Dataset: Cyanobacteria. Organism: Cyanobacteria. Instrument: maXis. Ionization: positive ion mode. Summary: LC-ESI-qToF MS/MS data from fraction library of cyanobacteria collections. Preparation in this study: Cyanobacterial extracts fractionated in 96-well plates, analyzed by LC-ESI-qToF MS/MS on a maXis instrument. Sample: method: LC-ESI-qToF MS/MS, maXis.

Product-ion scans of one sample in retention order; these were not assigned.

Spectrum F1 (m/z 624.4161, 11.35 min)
- 227.1980/0.040
- 255.2296/0.050
- 539.3140/0.048
- 540.3331/0.031
- 621.5447/0.117
- 621.9405/0.109
- 622.4317/0.068
- 622.5479/0.050
- 622.6886/0.033
- 624.4159/1.000

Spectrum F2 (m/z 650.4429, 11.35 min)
- 142.9430/0.078
- 396.2150/0.131
- 646.4151/0.151
- 646.9280/0.213
- 647.4298/0.249
- 647.9335/0.104
- 648.4313/0.188
- 648.7502/0.073
- 648.9175/0.116
- 650.4410/1.000

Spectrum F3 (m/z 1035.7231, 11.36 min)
- 227.0007/0.070
- 277.1270/0.080
- 277.2164/0.065
- 362.9297/0.073
- 429.1764/0.065
- 538.3210/0.071
- 582.8918/0.060
- 866.4213/0.066
- 1033.7292/0.085
- 1035.7178/1.000

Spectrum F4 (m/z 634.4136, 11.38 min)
- 158.9642/0.153
- 226.9526/0.451
- 362.9263/0.183
- 394.1941/0.205
- 430.9106/0.332
- 569.3175/0.225
- 631.4442/0.245
- 632.4072/0.129
- 632.9082/0.151
- 634.4089/1.000

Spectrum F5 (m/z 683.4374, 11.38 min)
- 158.9651/0.066
- 255.2298/0.066
- 592.8412/0.066
- 619.4347/0.066
- 646.9711/0.073
- 679.5425/0.080
- 680.4396/0.072
- 681.4504/0.392
- 681.5073/0.100
- 683.4376/1.000

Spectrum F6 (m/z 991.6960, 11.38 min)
- 226.9524/0.087
- 232.9023/0.062
- 430.9119/0.055
- 650.4375/0.072
- 854.4285/0.055
- 923.3798/0.064
- 972.1612/0.078
- 987.5980/0.058
- 989.6806/0.066
- 991.6885/1.000

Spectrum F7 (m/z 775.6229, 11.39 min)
- 495.5645/0.045
- 552.4124/0.049
- 729.6123/0.050
- 771.4871/0.122
- 771.6171/0.048
- 772.4935/0.172
- 772.8652/0.047
- 773.4983/0.058
- 773.5627/0.060
- 775.6157/1.000

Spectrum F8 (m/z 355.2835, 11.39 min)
- 184.8974/0.059
- 187.0552/0.119
- 189.0667/0.063
- 198.2028/0.061
- 218.0405/0.056
- 226.9493/0.056
- 311.1581/0.058
- 353.1897/0.107
- 353.2597/0.081
- 355.2819/1.000

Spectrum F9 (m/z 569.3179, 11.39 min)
- 129.9861/0.096
- 137.0217/0.091
- 226.9498/0.294
- 265.9564/0.098
- 288.1458/0.112
- 362.9241/0.168
- 430.8987/0.148
- 522.5632/0.099
- 523.5624/0.094
- 569.3160/1.000

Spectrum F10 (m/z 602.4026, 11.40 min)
- 226.9496/0.043
- 227.2004/0.058
- 255.2310/0.115
- 265.9602/0.032
- 581.3145/0.033
- 599.3423/0.028
- 599.4105/0.036
- 599.9217/0.064
- 600.4207/0.087
- 602.3983/1.000

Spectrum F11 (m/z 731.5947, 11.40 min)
- 430.9161/0.065
- 663.4572/0.074
- 664.4344/0.076
- 727.4602/0.259
- 727.5633/0.068
- 727.6139/0.067
- 728.4651/0.321
- 728.5836/0.064
- 729.4788/0.142
- 731.5895/1.000

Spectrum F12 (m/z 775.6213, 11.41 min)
- 129.9929/0.061
- 494.5652/0.107
- 579.8183/0.053
- 771.4812/0.245
- 772.4904/0.173
- 772.5694/0.054
- 772.8575/0.100
- 773.5151/0.163
- 773.5974/0.093
- 775.6163/1.000

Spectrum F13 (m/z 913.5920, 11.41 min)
- 164.9162/0.061
- 494.5671/0.528
- 495.5696/0.198
- 496.5623/0.106
- 522.5977/0.078
- 650.4478/0.080
- 659.3550/0.076
- 690.4130/0.060
- 909.6781/0.066
- 913.5872/1.000

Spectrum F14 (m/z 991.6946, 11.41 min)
- 226.9530/0.178
- 362.9196/0.108
- 494.5621/0.156
- 522.6172/0.129
- 650.4417/0.146
- 715.3432/0.071
- 855.4099/0.070
- 987.7354/0.068
- 989.6700/0.109
- 991.6898/1.000

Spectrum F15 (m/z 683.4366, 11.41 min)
- 123.0723/0.058
- 255.1109/0.062
- 613.3510/0.105
- 618.4225/0.099
- 679.5635/0.058
- 680.4404/0.105
- 680.5571/0.080
- 681.4426/0.215
- 681.5588/0.083
- 683.4329/1.000

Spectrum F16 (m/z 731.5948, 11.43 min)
- 226.9485/0.078
- 456.8423/0.069
- 660.4232/0.056
- 727.4551/0.196
- 727.6091/0.098
- 728.4629/0.177
- 729.4651/0.129
- 729.5338/0.124
- 729.5956/0.058
- 731.5889/1.000

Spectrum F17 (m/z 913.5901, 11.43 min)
- 494.5618/0.633
- 495.5670/0.306
- 496.5717/0.076
- 523.6019/0.080
- 657.3441/0.092
- 659.3665/0.164
- 809.4553/0.082
- 910.6979/0.100
- 911.6023/0.093
- 913.5823/1.000

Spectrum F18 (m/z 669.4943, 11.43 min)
- 226.9498/0.091
- 265.9620/0.115
- 602.3964/0.117
- 602.6002/0.093
- 602.8978/0.126
- 666.4125/0.116
- 667.4010/0.367
- 667.4882/0.097
- 667.5322/0.129
- 669.4897/1.000

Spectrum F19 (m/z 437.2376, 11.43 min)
- 147.1136/0.060
- 213.1856/0.059
- 231.0900/0.065
- 270.3161/0.067
- 287.7956/0.057
- 322.8648/0.054
- 380.7221/0.058
- 434.2763/0.057
- 435.1862/0.058
- 437.2335/1.000

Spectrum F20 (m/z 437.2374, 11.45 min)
- 149.0173/0.036
- 271.0728/0.038
- 273.0951/0.033
- 301.2044/0.039
- 320.8501/0.041
- 434.2031/0.037
- 434.2902/0.096
- 435.2191/0.033
- 435.2945/0.035
- 437.2364/1.000

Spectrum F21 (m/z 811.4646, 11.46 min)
- 158.9619/0.158
- 469.9306/0.143
- 481.1805/0.136
- 494.5530/0.172
- 555.2232/0.192
- 583.2499/0.132
- 809.0222/0.181
- 809.4398/0.288
- 809.5441/0.254
- 811.4611/1.000

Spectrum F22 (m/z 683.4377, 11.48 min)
- 305.1625/0.055
- 316.2617/0.053
- 379.9119/0.054
- 567.8383/0.058
- 618.4166/0.178
- 679.5616/0.070
- 680.4376/0.095
- 681.3898/0.061
- 681.4626/0.151
- 683.4338/1.000

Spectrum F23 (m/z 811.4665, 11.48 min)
- 129.9883/0.111
- 226.9557/0.151
- 265.9615/0.101
- 401.9398/0.106
- 481.1953/0.113
- 495.5596/0.107
- 809.4423/0.122
- 809.5674/0.130
- 809.6337/0.156
- 811.4598/1.000

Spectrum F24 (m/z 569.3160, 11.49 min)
- 158.9625/0.117
- 159.9675/0.122
- 226.9476/0.244
- 256.2325/0.112
- 294.9396/0.098
- 362.9259/0.111
- 430.9149/0.120
- 522.5551/0.259
- 566.4727/0.106
- 569.3126/1.000

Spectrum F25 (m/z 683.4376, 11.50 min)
- 142.9365/0.118
- 173.0790/0.065
- 221.0898/0.064
- 283.2589/0.064
- 613.3381/0.116
- 619.4230/0.090
- 664.4636/0.072
- 680.4462/0.149
- 681.4041/0.068
- 683.4357/1.000

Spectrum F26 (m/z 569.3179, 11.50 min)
- 158.9643/0.289
- 226.9493/0.168
- 362.9221/0.231
- 364.9333/0.114
- 430.9190/0.114
- 521.5784/0.102
- 522.5681/0.109
- 566.3623/0.121
- 567.3265/0.104
- 569.3145/1.000

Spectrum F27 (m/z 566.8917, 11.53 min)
- 226.9510/0.860
- 259.1614/0.271
- 268.2952/0.248
- 294.9371/0.243
- 315.3145/0.243
- 362.9251/1.000
- 430.9083/0.448
- 520.5956/0.369
- 565.2471/0.262
- 565.3517/0.463

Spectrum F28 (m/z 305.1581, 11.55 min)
- 163.9643/0.031
- 167.0934/0.032
- 247.1005/0.031
- 303.1036/0.143
- 303.1329/0.024
- 305.1555/1.000

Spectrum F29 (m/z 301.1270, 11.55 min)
- 119.0650/0.073
- 135.0946/0.075
- 184.8879/0.084
- 222.1384/0.083
- 232.9731/0.094
- 254.1519/0.075
- 283.1739/0.086
- 299.1103/0.143
- 299.2256/0.081
- 301.1262/1.000

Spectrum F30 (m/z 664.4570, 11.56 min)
- 158.9608/0.178
- 226.9457/0.204
- 359.2670/0.157
- 362.9257/0.189
- 396.2141/0.144
- 438.2319/0.170
- 620.4266/0.127
- 623.3918/0.268
- 662.4478/0.427
- 664.4532/1.000
